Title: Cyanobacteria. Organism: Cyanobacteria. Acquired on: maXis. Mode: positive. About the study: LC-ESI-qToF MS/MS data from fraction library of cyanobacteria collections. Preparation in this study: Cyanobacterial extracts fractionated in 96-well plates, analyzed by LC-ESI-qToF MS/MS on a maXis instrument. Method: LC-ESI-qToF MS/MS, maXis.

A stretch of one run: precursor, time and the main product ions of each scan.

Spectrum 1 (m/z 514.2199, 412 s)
STRONG, over 25% at m/z 328.1858, 442.2529.
WEAK, up to 25% at m/z 266.2143, 322.1693, 329.1895, 340.1792, 346.1937, 443.2558, 470.3089, 508.3249.

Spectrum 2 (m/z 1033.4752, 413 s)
STRONG, over 25% at m/z 378.1928, 442.2517, 498.2783, 564.2869, 565.2817, 566.2920, 570.3007.
WEAK, up to 25% at m/z 396.1978, 508.2676, 514.2686.

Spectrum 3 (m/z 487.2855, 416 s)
STRONG, over 25% at m/z 340.1801, 470.3112, 471.3150.
WEAK, up to 25% at m/z 238.2165, 266.2119, 302.1593, 306.2031, 322.1685, 341.1816, 420.2728.

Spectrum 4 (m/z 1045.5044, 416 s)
STRONG, over 25% at m/z 516.2916, 576.3137, 577.3184.
WEAK, up to 25% at m/z 442.2531, 492.2937, 494.3059, 514.2808, 517.2961, 572.2770, 578.3219.

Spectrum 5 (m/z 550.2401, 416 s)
STRONG, over 25% at m/z 340.1815, 346.2356, 418.2553, 490.2769, 508.2492, 526.2670, 548.3196.
WEAK, up to 25% at m/z 419.2627, 458.2916, 478.2760.

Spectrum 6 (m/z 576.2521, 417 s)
STRONG, over 25% at m/z 330.2028, 444.2716, 445.2716, 514.2728, 516.2919, 517.2896.
WEAK, up to 25% at m/z 165.1627, 329.1963, 331.2037, 504.2835.

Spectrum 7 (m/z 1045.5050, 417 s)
STRONG, over 25% at m/z 576.3146, 577.3158.
WEAK, up to 25% at m/z 442.2483, 444.2691, 492.2914, 494.3055, 504.2948, 516.2935, 517.2953, 578.3183.

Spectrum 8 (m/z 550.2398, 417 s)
STRONG, over 25% at m/z 322.1685, 340.1805, 346.2354, 358.1882, 418.2578, 478.2740, 490.2807, 494.3085, 526.2686, 548.3120.

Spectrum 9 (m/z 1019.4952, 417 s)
STRONG, over 25% at m/z 494.3088, 550.2986, 551.3000.
WEAK, up to 25% at m/z 458.2167, 492.2959, 493.2970, 495.3102, 548.3178, 549.3202, 552.3014.

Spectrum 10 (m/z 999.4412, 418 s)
STRONG, over 25% at m/z 442.2515, 443.2542, 458.2229, 514.2727, 855.4933, 861.5174.
WEAK, up to 25% at m/z 328.1844, 530.2457, 748.4657, 933.5328.

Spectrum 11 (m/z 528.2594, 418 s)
STRONG, over 25% at m/z 340.1797, 468.2946, 469.2985, 470.3067, 508.3266.
WEAK, up to 25% at m/z 260.1092, 314.1695, 322.1668, 323.1700, 494.2981.

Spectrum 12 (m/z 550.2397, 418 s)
STRONG, over 25% at m/z 328.1801, 346.2296, 418.2565, 478.2773, 490.2808, 491.2814, 494.3085, 508.2550, 514.2770, 548.3223.
